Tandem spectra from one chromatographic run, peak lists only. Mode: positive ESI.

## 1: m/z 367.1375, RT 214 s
367.1423 1000
349.1373 384
335.1229 351
349.1750 222
321.1436 179
335.1597 157
317.1137 128
303.1268 104
307.1281 102
331.1234 101

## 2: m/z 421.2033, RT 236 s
421.1976 1000
403.1373 66
375.1460 35
389.1293 35
403.1805 31
361.1342 24
357.1369 21
389.1694 20
329.1436 18
404.1305 15

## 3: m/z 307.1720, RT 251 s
185.1354 1000
307.1715 685
186.1387 74

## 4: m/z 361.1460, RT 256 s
361.1448 1000
344.1485 6

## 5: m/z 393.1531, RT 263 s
393.1548 1000
375.1473 153
361.1374 120
347.1521 97
333.1385 94
329.1392 66
315.1256 57
287.1276 57
375.1889 48
361.1757 47

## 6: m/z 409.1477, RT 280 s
391.1319 1000
377.1724 827
363.1436 748
345.1321 653
349.1322 618
377.1237 596
347.1461 524
331.1172 474
391.1856 474
345.1691 469

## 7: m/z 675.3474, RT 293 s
675.3443 1000
601.3441 252
176.1059 238
602.3477 91
234.1111 33
206.1159 32
177.1103 30
216.1017 9
184.0727 9
293.1485 6

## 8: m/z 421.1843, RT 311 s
421.1883 1000
403.1758 161
357.1682 116
403.1297 107
389.1176 97
361.1261 95
343.1525 95
385.1640 88
359.1441 88
343.1211 87

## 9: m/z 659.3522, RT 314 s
659.3500 1000
585.3494 220
176.1060 210
586.3530 81
234.1110 38
206.1164 33
177.1099 23
117.0540 8
184.0723 8
235.1133 6

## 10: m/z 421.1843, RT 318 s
421.1897 1000
403.1747 205
389.1677 154
343.1527 133
403.1345 110
357.1688 108
385.1636 95
359.1465 92
375.1800 89
377.1547 87

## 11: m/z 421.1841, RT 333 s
421.1863 1000
403.1739 140
375.1796 80
377.1545 78
357.1661 77
343.1513 76
315.1560 74
389.1149 73
389.1624 73
329.1378 69

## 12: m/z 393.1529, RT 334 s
393.1483 1000
375.1791 109
331.2216 95
375.1384 92
361.1263 87
329.1359 80
329.1726 76
287.1263 59
315.1572 59
347.1466 56

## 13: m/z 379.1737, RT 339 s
361.1641 1000
315.1585 630
333.1694 628
301.1432 593
343.1530 577
347.1135 505
319.1523 483
287.1279 470
273.1470 444
361.1263 436

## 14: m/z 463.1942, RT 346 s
445.1826 1000
431.1759 560
419.1569 515
339.1583 450
431.1295 406
385.1631 402
343.1544 391
419.2023 371
161.0955 353
371.1465 343

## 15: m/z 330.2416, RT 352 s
330.2411 1000
229.1812 5

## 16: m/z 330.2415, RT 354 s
330.2411 1000
330.3344 564

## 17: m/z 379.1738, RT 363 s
379.1694 1000
361.1617 193
333.1682 129
315.1565 119
301.1412 110
347.1488 92
319.1526 83
175.1066 82
347.1078 80
259.1308 72

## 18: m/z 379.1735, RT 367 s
379.1699 1000
361.1633 149
301.1427 126
319.1544 109
347.1439 109
315.1583 93
273.1476 83
287.1260 81
347.1136 79
333.1645 74

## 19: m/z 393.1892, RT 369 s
393.1903 1000
375.1807 204
361.1239 173
315.1569 149
333.1329 135
375.1331 121
361.1627 118
315.1193 115
333.1668 115
269.1507 115

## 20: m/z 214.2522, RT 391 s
214.2514 1000
211.0528 8

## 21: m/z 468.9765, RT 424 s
468.9746 1000
174.0663 112
169.0120 54
175.0743 48
186.0146 19
342.0703 12
326.9487 12
300.9692 10
219.1361 6
327.0469 6

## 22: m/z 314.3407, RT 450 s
314.3395 1000
313.3282 198
314.3083 57

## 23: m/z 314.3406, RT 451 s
314.3388 1000
313.3278 269
314.3053 105

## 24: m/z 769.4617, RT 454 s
769.4575 1000
709.4365 471
710.4401 257
691.4280 115
751.4459 60
692.4288 47
184.0713 31
673.4159 27
752.4373 19

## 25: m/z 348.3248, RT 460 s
348.3281 1000
310.3085 167
256.2620 102
312.3237 55
91.0535 43
136.1110 17
240.2672 17
274.1407 14
316.1516 13
330.3136 6

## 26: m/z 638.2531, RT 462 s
510.3390 1000
492.3286 234
184.0722 111
236.1484 56
85.0274 34
91.0380 32
159.1151 29
91.0530 29
117.0693 29
145.1001 28

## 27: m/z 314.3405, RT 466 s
314.3389 1000
314.3057 151
313.3281 103

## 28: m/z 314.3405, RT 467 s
314.3375 1000
129.0901 14

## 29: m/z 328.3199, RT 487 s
328.3188 1000

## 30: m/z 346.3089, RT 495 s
346.3106 1000
254.2462 185
91.0534 70
211.2043 43
255.2496 26
310.3085 18
161.0717 16
141.1264 12
212.2077 6

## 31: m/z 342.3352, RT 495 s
342.3698 1000
342.3336 908
341.3585 25
342.0468 14

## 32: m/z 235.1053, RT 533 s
235.1053 1000
151.0384 583
111.0531 224
152.0416 25

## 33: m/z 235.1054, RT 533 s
235.1050 1000
151.0382 487
111.0529 185
152.0415 19

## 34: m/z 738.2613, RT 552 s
574.3700 1000
575.3732 473
576.3854 349
577.3887 142
132.1010 78
400.2303 66
610.3456 52
440.2612 52
480.2931 44
738.2569 38

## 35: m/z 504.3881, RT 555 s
504.3869 1000
195.0020 164
311.2566 81
192.1221 36
313.2723 30
104.1063 16
341.2662 13
176.9915 6
248.1480 6
314.2757 5

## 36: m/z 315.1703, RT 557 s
315.1697 1000
170.0849 893
154.1078 501
171.0884 69
186.1641 43
114.9607 38
153.1016 38
155.1114 36
181.0858 25
115.9670 20

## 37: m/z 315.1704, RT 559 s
315.1691 1000
170.0847 611
154.1077 343
186.1638 32
283.1125 29
114.9607 27
153.1013 25
181.0860 18
251.0569 18
115.9669 14

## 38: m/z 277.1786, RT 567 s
277.1797 1000
221.1156 721
219.1363 195
163.0742 118
165.0534 91
259.1678 69
203.1053 69
161.0948 59
235.1663 56
175.1104 51

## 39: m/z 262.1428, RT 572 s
262.1424 1000
242.0717 8

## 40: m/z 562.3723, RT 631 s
237.1104 1000
293.1722 190
209.1157 166
461.2484 150
104.1057 80
207.1346 59
205.2626 34
119.0842 31
115.8930 27
86.0259 26

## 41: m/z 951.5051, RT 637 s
405.1335 1000
677.3082 918
678.3116 829
515.2575 623
347.0927 337
516.2616 327
406.1368 313
951.4998 303
790.4545 125
365.1029 85

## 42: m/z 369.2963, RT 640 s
369.2950 1000
369.1117 365
368.4224 28
368.1037 17

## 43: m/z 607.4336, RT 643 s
607.4355 1000
161.1311 662
257.1888 577
241.1933 546
215.1778 480
159.1159 479
133.1003 471
173.1313 470
333.2410 466
147.1154 447

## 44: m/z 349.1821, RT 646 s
349.1809 1000
349.0681 121
349.0100 38
348.0556 9
348.0912 5

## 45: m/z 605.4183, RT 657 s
546.2549 1000
545.2518 674
574.2494 228
573.2463 146
547.2582 61
459.2154 42
460.2189 41
514.2275 21

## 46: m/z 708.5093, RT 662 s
551.3241 1000
495.2621 935
607.3861 366
439.1987 74
227.1990 55
663.4479 36
552.3288 24
496.2639 23

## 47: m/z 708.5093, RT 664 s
495.2623 1000
551.3245 940
607.3882 326
227.1991 218
439.2018 75
663.4380 59
498.3672 37
472.3583 37
354.3944 21
184.0716 21

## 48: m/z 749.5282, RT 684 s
749.5254 1000
399.3051 721
443.3313 540
323.0841 483
279.0583 402
355.2793 318
479.2710 175
435.2451 117
235.0323 116
367.1096 103

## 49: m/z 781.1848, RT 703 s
781.1805 1000
721.4796 142
469.2716 100
493.2739 59
723.4786 55
555.2043 51
340.9615 41
773.2776 37
285.2400 36
67.0745 36

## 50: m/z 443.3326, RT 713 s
443.3363 1000
385.1755 108
341.2635 7
403.1861 7
80.9472 6

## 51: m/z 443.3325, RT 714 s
443.3367 1000
385.1761 106
341.2640 7
122.8695 7
80.9474 6

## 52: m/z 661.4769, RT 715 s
661.4708 1000
421.2646 275
355.2795 145
479.2696 96
489.3510 71
574.4388 69
405.2243 46
643.4539 35
435.2827 33
191.0069 29

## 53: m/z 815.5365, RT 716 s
815.5327 1000
589.4764 130
351.2492 62
353.2665 38
124.9990 38
617.5446 25
572.8398 24
788.5307 23
81.1037 22
169.0253 22

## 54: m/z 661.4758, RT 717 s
661.4695 1000
355.2788 287
479.2707 209
489.3514 156
421.2628 148
405.2222 90
399.3047 79
435.2424 64
435.2815 55
433.2577 47

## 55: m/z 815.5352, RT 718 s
815.5307 1000
589.4761 124
385.1754 99
351.2472 36
133.0853 30
655.9659 29
792.3268 28
677.1730 26
313.2708 26
449.3540 25

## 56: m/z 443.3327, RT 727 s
443.3359 1000
385.1753 130
125.0209 6

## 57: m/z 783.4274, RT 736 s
555.2166 1000
783.4231 457
556.2197 233
270.9840 110
273.1779 98
329.0248 49
288.9943 22

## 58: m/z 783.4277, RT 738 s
555.2170 1000
783.4238 364
556.2200 252
270.9841 135
273.1783 112
329.0255 70
557.2188 49
288.9945 27

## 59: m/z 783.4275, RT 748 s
555.2167 1000
783.4235 450
556.2199 252
270.9840 111
273.1781 96
557.2179 51
329.0250 48

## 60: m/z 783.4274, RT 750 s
555.2166 1000
783.4236 468
556.2200 258
270.9839 109
273.1781 94
329.0253 49
557.2173 43
288.9949 21

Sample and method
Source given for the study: environmental samples
Mass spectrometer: LTQ Orbitrap Elite
Material: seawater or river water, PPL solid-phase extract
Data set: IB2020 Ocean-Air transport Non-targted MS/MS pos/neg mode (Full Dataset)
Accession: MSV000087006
